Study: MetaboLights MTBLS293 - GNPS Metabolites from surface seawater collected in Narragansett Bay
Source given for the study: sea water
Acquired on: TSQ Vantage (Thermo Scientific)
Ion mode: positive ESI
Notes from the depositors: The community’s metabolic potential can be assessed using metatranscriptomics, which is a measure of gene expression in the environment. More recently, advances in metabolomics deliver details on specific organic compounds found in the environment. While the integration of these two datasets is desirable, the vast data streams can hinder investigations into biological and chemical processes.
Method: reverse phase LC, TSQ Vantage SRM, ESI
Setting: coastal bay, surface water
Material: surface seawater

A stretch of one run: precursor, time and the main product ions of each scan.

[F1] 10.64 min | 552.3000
Minor (≤ 5 %): 409.505 488.474 393.735 411.313 506.447 498.154 408.249
Moderate (5–25 %): 498.827 520.811 337.109 371.334 534.124 406.882 428.683 528.733 319.217 452.114 525.180 506.962 516.106 227.271 509.165 389.455
Major (> 25 %): 534.816 499.336 388.943 481.178 516.985

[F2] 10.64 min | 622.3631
Minor (≤ 5 %): 584.913 603.886 560.009 353.367 575.396 309.324 297.074 614.545 455.279 456.211 544.197 565.366 602.461 367.442 562.367 356.115 327.269 352.406 429.150 421.450 576.703
Moderate (5–25 %): 588.237 265.222 368.245 587.386 322.773
Major (> 25 %): 606.166 605.022

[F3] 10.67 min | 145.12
Minor (≤ 5 %): 112.993 86.949 89.053 103.058 100.138 87.917 84.917 67.000 112.083 101.917
Moderate (5–25 %): 116.875 99.060 71.940 127.926 114.968 106.983 121.959
Major (> 25 %): 103.854 72.892 127.029

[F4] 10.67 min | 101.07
Minor (≤ 5 %): 73.208
Moderate (5–25 %): 58.910 82.893 91.654
Major (> 25 %): 59.808

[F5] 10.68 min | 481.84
Minor (≤ 5 %): 463.106 227.004 287.249 445.038 295.709 389.230 400.940 279.085 375.061 423.050 337.212 382.401 223.198 446.183 435.093 374.173 275.262 347.205 143.170
Moderate (5–25 %): 360.784 401.883 384.887 319.110 371.382 463.887
Major (> 25 %): 280.907 297.723 384.358

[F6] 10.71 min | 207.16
Minor (≤ 5 %): 165.793 151.123 189.959 157.174 185.913 146.981 89.083 123.929
Moderate (5–25 %): 174.945 116.894 165.038 161.087
Major (> 25 %): 130.982 148.929 189.014 72.977

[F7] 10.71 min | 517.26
Minor (≤ 5 %): 317.333
Moderate (5–25 %): 471.249 498.216 227.163 397.279 464.131 386.443 455.194 265.131 451.808 444.963
Major (> 25 %): 500.539 259.085 337.253 499.022 499.941 419.170 481.037 417.257 281.342 357.316

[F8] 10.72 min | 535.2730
Minor (≤ 5 %): 263.000
Moderate (5–25 %): 372.244 388.957 356.168 412.969 337.281 187.132 516.612 477.029
Major (> 25 %): 517.371 319.310 499.285 492.133 481.251 417.203 498.573 462.215 213.095

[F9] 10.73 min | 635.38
Moderate (5–25 %): 415.038 452.313 617.038 376.741 238.796 503.321 398.944 221.137 591.704 401.126
Major (> 25 %): 353.211 595.286 309.268 441.374 591.126 265.218 396.704 219.063 485.190 470.229 599.041 547.448 371.008 545.953 247.241

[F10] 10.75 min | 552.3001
Minor (≤ 5 %): 481.137 424.701 222.176 429.179 437.974 343.737 430.171 390.460 474.997 423.786 437.037 535.215
Moderate (5–25 %): 482.402 518.415 534.413 389.871 536.384 499.139 388.857
Major (> 25 %): 535.725 500.145 517.717 338.163

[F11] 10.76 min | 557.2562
Minor (≤ 5 %): 475.505 474.991 385.106 540.188 429.225 185.062 239.067 496.976 448.282 345.303 201.029 259.132 275.241 389.197 522.096 346.236 538.193
Moderate (5–25 %): 516.227 402.146 488.324 396.207 353.064 447.202 539.213
Major (> 25 %): 515.164 401.184 487.285 395.195

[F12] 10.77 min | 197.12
Minor (≤ 5 %): 106.977 133.088 137.122
Moderate (5–25 %): 160.956
Major (> 25 %): 178.991 135.004

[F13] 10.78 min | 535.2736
Minor (≤ 5 %): 338.250 455.167 526.333
Moderate (5–25 %): 281.142 311.829 490.198 512.412 320.237 357.287 439.462 520.003 499.950 305.203 231.201 337.202 500.882
Major (> 25 %): 518.219 423.806 377.820 437.982 467.658 519.195

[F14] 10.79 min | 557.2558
Minor (≤ 5 %): 475.308 386.365 541.251 539.349 259.006 540.188 353.156 420.968 185.053 397.108 244.975 313.115 201.189 518.850 403.406 332.122 448.226
Moderate (5–25 %): 396.159 517.389 488.394 447.326 330.879
Major (> 25 %): 515.230 401.180 516.176 487.241 395.228 402.243

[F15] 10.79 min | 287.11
Minor (≤ 5 %): 228.984 241.135 227.139 176.215 235.928 223.122 203.116 229.817 232.146 219.925 218.853 151.098 202.236 260.131
Moderate (5–25 %): 215.213 257.150 196.949 269.707 245.962 188.126 234.210
Major (> 25 %): 266.052 278.071 269.100 243.081 209.072 185.083 205.958

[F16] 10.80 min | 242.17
Minor (≤ 5 %): 129.917
Moderate (5–25 %): 205.974 85.897 178.028 96.873 157.116 187.141 183.219 185.803
Major (> 25 %): 200.967 225.023 197.124 224.182 214.190 200.007 210.209

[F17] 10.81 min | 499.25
Moderate (5–25 %): 145.085 428.134 340.140 454.494 441.311 199.233 333.233 453.678 299.279 226.789 159.178 490.200
Major (> 25 %): 481.235 319.348 337.161 209.228 463.269 361.815 245.180 481.945 361.062 343.293 445.227 424.821 387.058 427.279 432.499 368.215

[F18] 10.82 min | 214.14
Minor (≤ 5 %): 171.039 100.053 179.004 166.886 174.113 87.962 159.029 163.112
Moderate (5–25 %): 173.078 196.239 186.128 157.868 178.194 140.969
Major (> 25 %): 197.094

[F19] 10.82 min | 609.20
Minor (≤ 5 %): 568.465 528.815 586.916 543.917 476.779 382.361 193.870 476.048 547.193 263.204 566.046 429.132 567.777
Moderate (5–25 %): 592.123 600.222 590.018 507.446 577.428
Major (> 25 %): 573.122 591.269

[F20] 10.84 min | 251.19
Minor (≤ 5 %): 101.068 230.042 210.020 172.915 198.054 223.067 208.830 191.037 207.256 116.052 199.208 98.905
Moderate (5–25 %): 135.046 192.980 114.933
Major (> 25 %): 116.876 174.967 233.042

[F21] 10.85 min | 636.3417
Minor (≤ 5 %): 322.993 498.786 488.111 247.215 490.025 235.035 385.083 191.083
Moderate (5–25 %): 573.084 221.136 367.074 455.204 218.993 471.366 591.034 599.534 532.502 613.279 302.071 517.450
Major (> 25 %): 619.118

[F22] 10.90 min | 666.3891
Minor (≤ 5 %): 278.994 442.167 561.057 454.755 367.182 539.094 441.219 621.164 324.311 221.179 265.253 411.738 384.242 542.985 601.320 486.444 483.866 355.075 309.282 427.162 410.901
Moderate (5–25 %): 631.951 606.254 648.692 562.323
Major (> 25 %): 650.202 649.232 631.140

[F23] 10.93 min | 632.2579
Minor (≤ 5 %): 328.333
Moderate (5–25 %): 559.953 616.198 374.256 449.040 428.882 574.696 601.195 413.296 596.964 501.360 596.029 289.192
Major (> 25 %): 614.204 623.002 613.242 592.390 579.400

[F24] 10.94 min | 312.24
Minor (≤ 5 %): 288.871 159.044 161.040 230.130 275.833 233.000
Moderate (5–25 %): 294.147 271.097 248.960 267.231 252.981 179.844 194.073 256.870 284.778 274.246 130.119
Major (> 25 %): 295.230 268.087

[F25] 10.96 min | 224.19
Minor (≤ 5 %): 120.992 164.025 189.112 206.171 163.029 181.879 177.082 196.039 183.990
Moderate (5–25 %): 177.987 92.983
Major (> 25 %): 207.013 182.829 164.957

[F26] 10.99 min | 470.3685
Minor (≤ 5 %): 435.162 412.044 317.233 346.079 353.025 412.805
Moderate (5–25 %): 452.032 285.219 424.989 411.134 434.401
Major (> 25 %): 453.337

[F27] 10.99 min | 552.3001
Minor (≤ 5 %): 504.583
Moderate (5–25 %): 534.195 366.445 437.238 506.286 174.953 262.867 445.047 514.277 419.036 267.304 350.036 371.206 319.369
Major (> 25 %): 535.050 520.867 366.987 543.556 493.478 495.082 542.666 336.963 517.007 516.301 355.128 528.178 389.252

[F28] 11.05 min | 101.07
Minor (≤ 5 %): 88.866
Moderate (5–25 %): 83.004 72.981
Major (> 25 %): 59.964 58.894

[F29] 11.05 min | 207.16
Minor (≤ 5 %): 179.138 133.134 161.837 150.958 161.005 137.983 124.922 166.038 171.063 90.996 182.954 187.161 69.032 148.956
Moderate (5–25 %): 165.036 147.132 116.982 162.930 175.082 145.144
Major (> 25 %): 131.018 189.050

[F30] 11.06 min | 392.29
Minor (≤ 5 %): 311.913 347.177 262.022 337.090 360.351 332.095 199.080 121.050 357.040 345.918 259.111 232.840 298.860
Moderate (5–25 %): 168.043 279.110 227.106 382.924 374.185
Major (> 25 %): 148.920 150.038 279.988 166.917

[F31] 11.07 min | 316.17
Minor (≤ 5 %): 269.998 274.940 255.120 178.787
Moderate (5–25 %): 280.932 298.103 141.922 271.239 306.967
Major (> 25 %): 298.968

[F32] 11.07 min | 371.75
Minor (≤ 5 %): 308.029 251.122 262.952 260.000
Moderate (5–25 %): 284.147 335.314 330.949 219.076 329.018 240.031 240.811 313.239 354.962 166.920 325.156 154.939 341.053 337.358
Major (> 25 %): 353.260 259.178 354.152 146.837 329.785 128.995

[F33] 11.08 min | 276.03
Minor (≤ 5 %): 213.899 258.060 252.809 225.988 201.985 221.234 257.198 196.871 232.253 211.167 124.997 200.205 107.136
Moderate (5–25 %): 259.081 230.985 230.178 191.965
Major (> 25 %): 234.825

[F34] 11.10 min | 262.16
Minor (≤ 5 %): 206.999 216.254 148.147 247.206 100.028 175.113 187.211 181.107 156.031 201.951
Moderate (5–25 %): 239.038 245.094 219.018 227.048 244.215 217.051
Major (> 25 %): 220.047 221.057

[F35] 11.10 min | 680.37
Minor (≤ 5 %): 294.954 547.367 605.207 277.126 411.129
Moderate (5–25 %): 670.568 322.845 367.329 559.153 480.733 598.932 221.243 379.395 506.781 591.166 633.894 621.918 671.749 299.199 300.950 476.866 515.405 662.382 256.165 661.744
Major (> 25 %): 663.133 617.177 235.093

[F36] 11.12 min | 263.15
Minor (≤ 5 %): 221.916 134.955 147.076 123.159
Moderate (5–25 %): 216.928 221.093
Major (> 25 %): 245.054 187.024

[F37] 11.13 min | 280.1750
Minor (≤ 5 %): 201.995 148.907 205.046 253.005 265.183 217.886 248.082 120.115 234.125 221.008 113.962 244.960 256.254
Moderate (5–25 %): 238.901 262.113 206.036
Major (> 25 %): 262.979

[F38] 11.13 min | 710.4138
Minor (≤ 5 %): 587.314 664.780 499.981 648.075 693.613 632.238 367.996 584.791 485.360 516.452 692.888 583.526 396.222 371.127 430.462
Moderate (5–25 %): 455.968 676.313 398.328 388.075 552.344 367.263 279.015 386.330
Major (> 25 %): 694.276

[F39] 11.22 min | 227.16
Minor (≤ 5 %): 177.030 210.191 218.216 99.863 163.112 123.117 175.119 114.155 144.138 85.017 167.077 135.176 169.077 181.044 140.936 173.116 213.192 94.957 132.925 66.949 184.176 151.063
Moderate (5–25 %): 191.114 185.851 120.958
Major (> 25 %): 126.942 209.106 109.058

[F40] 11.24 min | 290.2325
Minor (≤ 5 %): 272.963 145.137 232.132 262.146 225.868 245.253
Moderate (5–25 %): 272.121 248.959
Major (> 25 %): 227.066

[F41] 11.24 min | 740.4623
Minor (≤ 5 %): 733.750 684.417 486.750 724.917
Moderate (5–25 %): 626.755
Major (> 25 %): 725.444 526.287 649.095

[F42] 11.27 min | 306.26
Minor (≤ 5 %): 262.976 264.862 261.042 215.837 269.850 289.684 221.244 206.118 256.067 243.067 168.187
Moderate (5–25 %): 144.834 216.936
Major (> 25 %): 289.059

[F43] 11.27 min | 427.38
Minor (≤ 5 %): 346.156 149.029 386.453 354.278 274.996 381.929 321.041 316.279 363.036 317.959 294.884 316.968 240.958 389.048 260.724 298.889
Moderate (5–25 %): 381.183 409.028 418.227 410.181 413.013 250.924 391.059
Major (> 25 %): 268.948 287.055

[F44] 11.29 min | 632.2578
Minor (≤ 5 %): 623.583 262.043 534.333 424.167
Moderate (5–25 %): 602.806 370.755 535.353 538.948 604.656 439.209 401.038 500.126
Major (> 25 %): 596.903 614.896 613.702 578.462

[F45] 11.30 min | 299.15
Minor (≤ 5 %): 110.971 118.910 173.060 263.171 107.039 203.102 161.192
Moderate (5–25 %): 280.971 146.904 128.973
Major (> 25 %): 164.964 134.908

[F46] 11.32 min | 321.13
Minor (≤ 5 %): 166.945 265.296 144.952 231.250 155.083
Moderate (5–25 %): 149.104 255.759 150.050 279.174 278.315 100.029 125.117 237.094 293.282 190.835 275.289
Major (> 25 %): 303.148 279.956 156.111 187.125 260.857 298.783 304.186 285.154

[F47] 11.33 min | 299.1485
Minor (≤ 5 %): 108.031 240.975 146.145 254.177 225.230 265.069 247.116 264.099 243.983 257.955 272.039
Moderate (5–25 %): 281.910 135.000 173.053 147.021 128.952 283.240 129.977 233.004 147.953 291.284 188.901 204.175 255.052 259.074
Major (> 25 %): 165.941 164.972 136.087

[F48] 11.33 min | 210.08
Minor (≤ 5 %): 193.030 99.956 188.943 149.177
Moderate (5–25 %): 198.127 128.029 168.984
Major (> 25 %): 127.054

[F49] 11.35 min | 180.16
Minor (≤ 5 %): 87.977 168.169 152.125 120.010 138.064 81.892 89.887 139.007
Moderate (5–25 %): 162.035
Major (> 25 %): 163.071

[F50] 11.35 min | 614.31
Minor (≤ 5 %): 319.083 179.917
Moderate (5–25 %): 511.950 286.200 595.668 367.276 409.664 340.114 535.036 434.944 597.039 272.199 244.917
Major (> 25 %): 568.471 577.980 524.151 465.823 517.049 434.016 506.674 561.253 596.344 567.661

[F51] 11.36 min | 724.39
Minor (≤ 5 %): 279.000 495.250
Moderate (5–25 %): 321.035 411.364 367.696 666.200 605.193 593.545 235.033 591.192
Major (> 25 %): 706.525 625.273 707.468 586.892
